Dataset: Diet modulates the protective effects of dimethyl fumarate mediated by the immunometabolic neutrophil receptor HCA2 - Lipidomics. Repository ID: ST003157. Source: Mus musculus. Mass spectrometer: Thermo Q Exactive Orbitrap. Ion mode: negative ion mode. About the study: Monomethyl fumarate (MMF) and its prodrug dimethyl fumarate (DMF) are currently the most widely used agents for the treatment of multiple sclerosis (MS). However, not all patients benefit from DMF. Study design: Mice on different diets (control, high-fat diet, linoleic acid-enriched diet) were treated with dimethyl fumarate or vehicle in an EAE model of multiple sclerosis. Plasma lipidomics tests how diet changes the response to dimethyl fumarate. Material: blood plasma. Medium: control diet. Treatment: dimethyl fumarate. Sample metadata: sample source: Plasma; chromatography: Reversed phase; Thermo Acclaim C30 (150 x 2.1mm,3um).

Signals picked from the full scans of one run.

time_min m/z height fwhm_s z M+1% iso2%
1.20 1441.795 2.4e6 6 1 72 33
1.20 1397.768 2.2e6 6 1 72 29
1.20 1485.821 2.1e6 9 1 86 -
1.20 1573.873 2.1e6 6 1 79 -
1.20 1353.744 2.0e6 6 1 64 26
1.20 1530.850 1.8e6 9 1 48 -
1.20 1661.926 1.5e6 11 1 85 -
1.20 1309.715 1.4e6 6 1 70 -
1.20 1265.692 1.3e6 9 1 52 -
1.20 1705.952 1.2e6 11 - - -
1.20 1221.664 8.2e5 9 - - -
1.20 1619.905 7.8e5 11 - - -
1.23 1387.742 8.2e5 13 - - -
1.31 269.087 1.6e6 7 - - -
1.40 313.065 9.6e6 11 1 11 -
1.40 335.047 5.6e6 11 - - -
1.40 351.012 3.5e6 11 - - -
1.40 357.029 3.2e6 11 - - -
1.40 351.021 1.8e6 8 - - -
1.40 373.002 1.4e6 11 - - -
1.40 428.111 8.8e5 11 - - -
1.40 398.101 8.8e5 11 - - -
1.40 269.075 8.1e5 8 - - -
1.40 687.071 7.3e5 21 - - -
1.44 329.030 9.8e6 14 1 13 -
1.44 514.284 2.5e6 12 1 32 -
1.44 649.120 7.9e5 21 - - -
1.49 291.083 2.1e7 18 1 11 1
1.49 273.073 9.4e5 18 - - -
1.55 341.999 1.2e6 38 - - -
1.55 439.246 8.8e5 13 - - -
1.58 343.994 1.7e7 40 1 12 -
1.58 329.233 3.7e6 13 1 17 -
1.58 498.289 1.7e6 10 1 26 -
1.58 300.005 1.2e6 38 - - -
1.58 407.280 1.1e6 10 1 20 -
1.62 329.046 2.4e6 11 1 12 -
1.62 267.160 9.8e5 14 1 19 -
1.71 315.041 1.7e6 55 - - -
1.94 265.148 1.5e6 10 1 14 5
2.17 526.294 8.8e5 14 1 36 -
2.20 586.315 2.0e6 10 1 30 7
2.26 562.315 2.6e6 13 1 34 6
2.26 311.168 9.8e5 13 1 17 -
2.26 502.293 9.4e5 13 1 28 -
2.31 619.289 6.8e6 15 1 34 8
2.31 512.299 1.9e6 12 1 22 -
2.35 595.289 1.1e6 11 - - -
2.35 391.285 9.1e5 13 - - -
2.40 680.318 1.2e6 11 - - -
2.44 612.330 4.9e7 11 1 33 7
2.44 552.309 3.1e7 14 1 36 8
2.44 538.314 7.3e6 14 1 29 -
2.44 1179.660 2.5e6 9 - - -
2.44 327.232 1.5e6 11 - - -
2.44 556.325 9.2e5 14 - - -
2.50 524.277 5.5e6 14 1 28 -
2.50 478.293 1.9e6 11 - - -
2.54 588.330 1.1e8 14 1 29 6
2.54 528.309 6.1e7 14 1 32 7
2.54 1131.662 9.7e6 11 1 65 37
2.54 303.232 4.7e6 14 1 27 -
2.54 582.283 4.0e6 14 - - -
2.54 325.183 8.5e5 25 - - -
2.58 1650.995 2.5e6 11 - - -
2.58 1175.649 2.1e6 13 1 40 -
2.58 632.356 9.6e5 11 - - -
2.62 564.329 2.1e8 14 1 30 6
2.62 1107.661 1.9e7 13 1 56 16
2.62 500.277 5.9e6 14 1 35 -
2.62 1626.991 3.9e6 10 1 86 -
2.62 578.345 2.0e6 14 - - -
2.62 1019.608 1.6e6 10 - - -
2.62 608.356 1.2e6 17 - - -
2.67 504.309 1.1e8 14 1 29 5
2.67 1083.661 2.8e7 14 1 66 22
2.67 279.232 8.0e6 14 1 14 -
2.67 1602.991 5.7e6 11 - - -
2.67 558.282 4.3e6 11 1 27 -
2.67 1151.648 2.6e6 14 1 44 -
2.67 632.317 2.1e6 19 - - -
2.67 1670.978 1.6e6 11 - - -
2.71 476.277 5.7e6 12 1 21 -
2.71 526.313 2.5e6 22 - - -
2.71 614.345 1.3e6 22 - - -
2.77 534.282 3.5e6 14 1 31 -
2.91 590.345 9.8e6 14 1 31 7
2.91 530.324 6.6e6 11 1 33 -
2.91 1086.680 1.2e6 14 - - -
2.91 554.323 1.1e6 22 - - -
2.95 1171.637 1.2e6 26 - - -
2.95 339.199 7.6e5 11 - - -
3.00 608.317 2.3e6 26 1 34 -
3.10 540.330 3.2e8 15 1 27 6
3.10 480.309 1.2e8 15 1 29 5
3.10 1035.662 7.1e7 12 1 56 16
3.10 1530.992 1.8e7 12 1 72 41
3.10 2026.319 5.0e6 12 1 163 -
3.10 1103.648 4.0e6 23 1 44 -
3.10 554.345 3.1e6 15 - - -
3.10 584.356 1.9e6 15 - - -
3.10 2094.304 1.5e6 12 - - -
3.14 255.233 4.6e6 15 1 25 -
3.14 1598.977 2.3e6 12 1 96 -
3.14 540.287 2.0e6 12 - - -
3.20 1068.721 3.5e6 14 - - -
3.20 1557.007 3.1e6 18 1 94 -
3.20 947.609 1.8e6 18 - - -
3.25 573.389 2.1e7 14 1 28 6
3.25 513.368 1.3e7 12 1 30 7
3.25 452.277 9.6e6 14 1 24 -
3.25 1061.678 9.3e6 14 1 59 -
3.25 510.283 5.4e6 12 1 31 -
3.25 572.383 1.2e6 11 - - -
3.25 1130.666 1.1e6 8 - - -
3.25 1584.027 1.0e6 8 - - -
3.29 566.345 8.3e7 14 1 29 7
3.29 506.324 4.9e7 14 1 25 5
3.29 1087.693 6.6e6 11 1 69 24
3.29 281.248 3.5e6 14 1 19 -
3.29 1094.736 3.1e6 11 - - -
3.29 634.333 2.0e6 11 1 32 -
3.29 1155.680 1.0e6 11 1 59 -
3.34 485.337 5.9e6 14 1 25 -
3.34 544.345 1.1e6 11 - - -
3.34 473.281 9.9e5 8 - - -
3.38 478.293 4.4e6 11 1 23 -
3.38 536.298 2.3e6 14 1 27 -
3.47 592.361 2.1e6 14 1 36 -
3.47 532.340 1.8e6 11 1 25 -
3.52 655.421 2.5e6 11 1 46 14
3.56 466.329 3.6e6 14 1 26 3
3.56 526.350 3.0e6 14 1 25 3
3.61 554.345 6.0e6 14 1 29 6
3.61 494.324 2.8e6 14 1 22 3
3.61 436.282 7.8e5 14 1 20 -
3.65 660.167 2.0e6 21 1 43 11
3.65 570.171 1.4e6 21 1 38 8
3.70 492.345 1.7e6 13 1 26 -
3.70 552.366 1.3e6 13 1 31 -
3.75 599.319 4.6e6 10 1 30 6
3.87 704.336 1.5e6 18 1 31 -
3.87 1295.684 1.0e6 23 1 72 -
3.97 1751.059 1.8e6 15 1 88 48
3.97 612.387 1.5e6 10 1 32 -
3.97 2729.769 1.3e6 10 1 136 -
3.97 2274.413 1.2e6 15 1 104 73
4.02 568.361 2.3e8 13 1 30 6
4.02 508.340 1.4e8 13 1 28 5
4.02 1091.724 4.1e7 10 1 61 20
4.02 283.263 1.2e7 13 1 18 -
4.02 1615.085 1.1e7 10 1 98 42
4.02 1159.711 6.3e6 15 1 65 24
4.02 2138.440 3.7e6 12 1 125 73
4.02 1683.072 3.5e6 13 1 97 54
4.02 582.377 2.5e6 11 - - -
4.02 2206.427 1.9e6 15 1 166 85
4.02 2661.786 1.5e6 8 1 202 100
4.02 2798.755 8.5e5 8 - - -
4.05 538.314 8.9e6 12 1 31 -
4.05 636.348 3.7e6 23 1 41 -
4.05 594.377 3.3e6 13 1 38 -
4.05 534.355 2.6e6 13 1 36 -
4.05 1117.740 1.2e6 13 1 89 -
4.07 480.308 1.4e7 9 1 24 4
4.07 1003.673 2.6e6 9 1 58 -
4.07 1227.697 2.1e6 23 1 72 30
4.16 772.323 7.5e5 11 1 31 8
4.29 583.256 1.1e6 9 1 37 7
4.38 582.378 2.3e6 13 1 34 7
4.38 522.356 1.8e6 9 1 28 5
4.41 464.314 7.5e5 9 1 25 -
4.57 501.315 1.2e6 14 1 37 6
4.65 477.305 1.2e6 11 1 32 4
4.67 655.423 7.6e5 9 1 39 9
4.83 596.394 1.3e6 11 1 34 7
4.83 536.373 1.1e6 11 1 31 6
5.01 465.304 6.4e7 9 1 31 4
5.01 533.292 4.1e6 9 1 31 6
5.01 953.598 2.5e6 9 1 68 25
5.01 601.279 1.8e6 9 1 35 -
5.01 669.267 1.4e6 11 1 30 -
5.01 1021.586 1.1e6 9 1 85 33
5.01 737.254 9.4e5 11 1 45 -
5.01 1089.573 8.5e5 9 1 73 23
5.01 523.263 7.6e5 9 1 25 35
5.04 550.282 1.1e6 12 1 36 -
5.18 913.585 1.2e6 10 1 65 -
5.22 915.600 4.9e6 10 1 64 21
5.22 961.606 1.3e6 10 1 58 23
5.22 951.577 1.1e6 8 1 58 44
5.30 467.320 8.6e5 10 1 31 -
5.33 479.320 6.2e6 10 1 32 4
5.70 493.336 3.3e6 8 1 33 -
5.70 762.535 1.5e6 11 1 45 14
5.70 605.407 7.5e5 11 - - -
5.75 736.520 2.7e7 11 1 49 13
5.75 804.507 3.4e6 11 1 52 14
5.75 872.494 1.3e6 11 1 53 21
5.75 940.482 1.2e6 10 1 53 21
5.75 1008.470 8.6e5 10 1 63 23
5.83 409.311 9.4e5 11 1 33 -
6.24 579.391 1.1e6 10 1 38 7
6.27 604.463 2.0e6 10 1 37 7
6.51 574.452 3.3e6 8 1 35 5
6.69 618.478 1.6e6 11 1 37 8
6.85 621.437 8.9e5 11 1 37 9
6.93 719.535 1.6e6 13 1 39 10
6.93 822.530 7.4e5 16 1 49 -
6.99 764.551 6.1e6 11 1 48 14
6.99 824.545 4.6e6 13 1 50 14
6.99 832.538 8.1e5 10 1 49 15
7.03 915.599 1.3e6 11 1 64 25
7.03 1506.753 1.0e6 11 1 70 30
7.07 1370.778 1.3e7 10 1 78 33
7.07 898.560 5.4e6 12 1 57 19
7.07 1438.766 2.0e6 11 1 79 34
7.07 857.518 1.6e6 12 1 51 18
7.07 1191.770 7.8e5 11 1 83 32
7.11 848.545 5.2e6 17 1 51 -
7.11 618.477 1.8e6 10 1 32 7
7.15 745.550 1.4e7 15 1 46 12
7.15 685.529 5.0e6 15 1 42 11
7.15 813.538 2.0e6 15 - - -
7.15 881.524 1.5e6 15 1 41 16
7.15 949.512 9.0e5 15 1 54 13
7.19 1167.701 8.3e5 14 1 61 26
7.24 1474.829 7.4e5 14 1 71 29
7.27 798.529 1.1e6 16 1 50 14
7.36 874.561 1.6e7 13 1 53 16
7.36 588.466 2.4e6 13 1 33 6
7.36 1010.536 1.5e6 16 1 56 18
7.36 814.541 1.2e6 27 1 51 14
7.36 1078.523 9.1e5 14 1 61 20
7.41 942.548 2.2e6 16 1 55 17
7.41 652.456 1.1e6 15 1 38 10
7.46 892.532 8.4e5 17 1 50 -
7.51 881.519 4.7e6 13 1 54 -
7.51 774.529 2.5e6 16 1 49 12
7.55 1472.826 7.7e5 13 1 75 -
7.58 848.545 3.3e6 13 1 52 -
7.63 733.550 6.4e6 15 1 45 10
7.63 673.528 2.6e6 15 1 38 8
7.63 836.545 1.7e6 15 1 51 -
7.63 765.576 7.8e5 15 1 40 10
7.63 1271.746 7.8e5 15 1 75 30
7.68 800.545 2.0e7 21 1 49 13
7.68 740.523 2.9e6 16 1 47 10
7.68 868.531 1.6e6 18 1 63 23
7.68 936.519 1.1e6 18 1 64 24
7.68 786.508 7.4e5 13 1 55 -
7.73 850.560 5.1e7 13 1 51 15
7.73 918.548 4.8e6 13 1 55 17
7.73 790.539 4.4e6 13 1 47 13
7.73 986.535 2.7e6 13 1 47 17
7.73 1054.522 1.3e6 16 1 60 18
7.73 1656.120 1.1e6 13 1 109 -
7.73 1606.102 1.0e6 13 1 102 -
7.73 1724.107 8.5e5 13 1 100 -
7.73 1122.509 7.4e5 16 1 76 20
7.80 732.563 2.9e6 13 - - -
7.80 778.568 1.3e6 13 1 48 -
7.85 857.518 8.8e7 15 1 50 15
7.85 824.545 1.5e7 15 1 52 -
7.85 925.506 6.9e6 11 1 46 15
7.85 993.493 2.4e6 11 1 56 19
7.85 763.560 2.2e6 15 1 42 -
7.85 764.523 1.8e6 15 1 44 -
7.85 1061.481 1.5e6 8 1 50 -
7.85 1716.041 1.5e6 8 1 115 63
7.85 1738.021 1.4e6 8 1 89 58
7.85 892.531 1.2e6 18 1 60 -
7.85 1663.078 1.0e6 19 1 93 -
7.85 1806.007 8.1e5 8 - - -
7.94 1639.078 2.0e6 14 1 91 54
7.94 1707.064 1.2e6 14 1 90 58
7.94 847.597 1.0e6 14 1 49 -
7.98 826.561 7.3e7 14 1 50 14
7.98 883.534 3.9e7 15 1 51 16
7.98 766.539 8.3e6 14 1 47 12
7.98 894.548 5.1e6 18 1 49 15
7.98 951.522 2.7e6 15 1 50 17
7.98 1608.119 2.3e6 14 1 91 49
7.98 962.535 2.0e6 20 1 60 16
7.98 1665.094 1.5e6 11 1 105 64
7.98 1676.107 1.3e6 14 1 106 58
7.98 1019.510 1.1e6 15 1 44 16
7.98 1030.523 1.1e6 20 1 59 18
7.98 1744.092 9.2e5 14 1 80 49
7.98 1733.078 8.8e5 17 1 120 76
7.98 840.576 7.6e5 15 1 42 -
8.04 812.546 2.5e6 12 1 45 -
8.04 762.508 1.3e6 12 1 45 -
8.04 1615.076 9.8e5 15 1 97 51
8.08 833.519 2.6e7 12 1 48 14
8.08 901.507 2.3e6 12 1 49 16
8.08 969.494 1.1e6 12 1 49 12
8.19 859.535 1.3e7 15 1 51 14
8.19 820.515 7.2e6 15 1 48 15
8.19 1474.843 2.2e6 12 1 79 37
8.19 927.523 1.5e6 15 1 47 -
8.19 838.561 1.3e6 15 1 52 -
8.23 936.521 8.5e5 11 - - -
8.28 1175.776 1.1e7 14 1 74 31
8.28 788.546 6.0e6 11 1 49 -
8.28 1173.762 3.0e6 11 1 76 -
8.28 738.509 1.5e6 11 1 45 -
8.28 728.524 1.1e6 11 - - -
8.33 986.535 2.3e6 12 1 55 19
8.33 846.530 1.5e6 14 1 63 -
8.33 1606.105 9.2e5 11 1 104 -
8.33 849.614 8.1e5 12 - - -
8.38 918.548 8.9e6 22 1 52 17
8.38 814.561 2.0e6 18 - - -
8.38 2530.658 1.9e6 12 - - -
8.42 850.561 4.3e8 15 1 52 16
8.42 790.539 4.3e7 12 1 48 13
8.42 1656.121 3.3e7 12 1 103 58
8.42 1553.125 1.7e7 12 1 97 48
8.42 2461.669 4.4e6 12 1 161 -
8.42 828.563 4.2e6 15 1 45 14
8.42 864.575 4.1e6 15 1 61 18
8.42 2358.677 3.8e6 12 1 141 -
8.42 1621.113 2.2e6 15 1 89 46
8.42 894.587 1.3e6 15 1 65 22
8.42 761.583 1.2e6 12 1 36 -
8.42 2426.663 1.1e6 15 1 166 104
8.42 2255.684 1.0e6 9 1 178 -
8.45 747.566 1.1e8 15 1 46 11
8.45 687.544 3.6e7 15 1 43 10
8.45 815.557 2.2e6 24 - - -
8.45 1450.132 2.1e6 15 1 110 55
8.45 850.493 1.8e6 15 1 49 -
8.45 840.533 1.4e6 15 1 41 35
8.45 714.553 8.9e5 12 1 54 -
8.53 1682.135 5.4e6 11 1 111 62
8.53 883.535 2.3e6 14 1 55 -
8.53 1579.142 1.7e6 11 1 82 58
8.53 750.529 1.6e6 16 1 51 20
8.53 2487.686 9.2e5 10 1 162 -
8.53 2556.675 7.7e5 11 1 90 40
8.58 876.576 6.1e7 17 1 55 17
8.58 816.555 4.7e6 16 1 51 18
8.58 796.514 4.4e6 15 1 48 -
8.58 1588.194 1.9e6 12 1 90 52
8.58 1750.117 1.3e6 14 1 110 72
8.58 1708.153 1.0e6 11 1 90 66
8.64 782.639 3.5e7 12 1 47 13
8.64 722.617 9.0e6 12 1 44 11
8.64 944.564 2.9e6 15 1 56 16
8.64 1398.810 2.7e6 16 1 77 -
8.64 781.632 1.7e6 12 - - -
8.64 849.615 1.5e6 12 - - -
8.64 885.549 1.3e6 12 1 56 -
8.64 1615.217 1.2e6 12 - - -
8.64 1012.551 8.6e5 12 - - -
8.68 822.530 4.1e6 16 1 47 15
8.68 753.542 4.1e6 16 1 48 -
8.68 836.581 1.8e6 13 1 46 -
8.74 776.545 9.6e6 16 1 47 12
8.74 871.534 5.3e6 16 1 52 15
8.74 773.581 3.6e6 16 1 49 13
8.74 716.524 1.6e6 16 1 47 -
8.74 962.536 1.5e6 15 1 50 -
8.74 1564.197 1.4e6 10 1 84 -
8.74 627.500 1.0e6 13 - - -
8.74 713.560 9.6e5 16 - - -
8.74 1744.092 8.9e5 15 1 103 57
8.80 762.508 1.8e7 15 1 48 13
8.80 1544.067 2.4e6 12 1 109 49
8.80 1632.116 1.7e6 15 1 103 -
8.80 902.592 1.7e6 13 1 49 -
8.80 1559.107 1.2e6 13 - - -
8.80 2326.624 1.1e6 10 - - -
8.84 826.561 5.7e8 16 1 50 14
8.84 766.539 7.0e7 16 1 45 12
8.84 1608.120 5.8e7 12 1 100 53
8.84 2389.671 1.0e7 12 1 138 -
8.84 894.548 8.1e6 19 1 51 19
8.84 840.575 6.2e6 12 1 52 15
8.84 1676.108 5.0e6 15 1 98 55
8.84 2457.656 1.8e6 15 1 175 -
8.84 816.531 1.7e6 16 1 50 39
8.84 870.587 1.7e6 25 1 48 16
8.84 767.486 1.2e6 16 1 39 -
8.84 1622.136 8.5e5 12 1 113 53
8.84 2305.665 8.3e5 12 1 61 -
8.90 740.547 3.7e7 12 1 44 -
8.90 1634.134 1.3e7 12 1 106 53
8.90 1522.106 4.0e6 12 1 79 41
8.90 2415.684 2.8e6 12 1 162 -
8.90 739.541 2.8e6 12 - - -
8.90 772.514 1.9e6 16 1 39 -
8.94 852.576 1.2e8 12 1 52 15
8.94 792.556 9.5e6 12 1 52 14
8.94 788.524 3.9e6 12 1 51 -
8.94 698.558 2.8e6 12 1 53 -
8.94 1660.152 2.6e6 12 1 100 49
8.94 920.564 2.3e6 12 1 54 -
8.94 1702.123 1.7e6 9 1 105 -
